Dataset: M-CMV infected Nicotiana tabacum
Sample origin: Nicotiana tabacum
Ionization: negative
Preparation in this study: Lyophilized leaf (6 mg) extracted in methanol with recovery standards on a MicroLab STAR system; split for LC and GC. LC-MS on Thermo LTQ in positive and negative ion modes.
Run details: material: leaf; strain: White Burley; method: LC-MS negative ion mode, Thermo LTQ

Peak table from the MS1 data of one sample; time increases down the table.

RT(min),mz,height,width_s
3.32,505.2,7.2e2,5
3.33,681.0,1.8e3,2
3.33,429.2,1.2e3,2
3.33,675.7,7.5e2,6
3.33,266.6,7.2e2,3
3.34,330.3,1.4e3,2
3.34,421.4,1.3e3,3
3.34,824.8,8.6e2,2
3.34,614.4,7.4e2,5
3.34,402.9,6.8e2,3
3.35,802.7,3.5e3,4
3.35,401.0,2.3e3,1
3.35,405.3,7.4e2,6
3.35,415.2,1.7e3,3
3.35,700.5,1.5e3,2
3.35,476.3,9.9e2,2
3.36,441.4,2.7e3,4
3.36,405.0,8.3e2,4
3.36,618.4,6.9e2,7
3.36,605.2,6.7e2,5
3.37,478.6,1.0e3,7
3.37,583.1,9.9e2,3
3.37,322.2,9.2e2,3
3.37,386.5,7.8e2,3
3.38,520.9,4.9e3,1
3.38,417.3,2.6e3,2
3.38,249.1,2.2e3,3
3.38,118.1,2.0e3,121
3.38,419.4,1.4e3,2
3.38,208.1,1.1e3,7
3.38,387.3,1.0e3,3
3.38,602.5,8.6e2,1
3.38,759.5,7.8e2,5
3.39,197.0,2.6e3,3
3.39,341.2,2.3e3,3
3.39,385.2,1.2e3,5
3.39,315.1,9.5e2,6
3.39,319.6,7.6e2,11
3.40,285.1,1.4e3,2
3.40,265.1,1.0e3,4
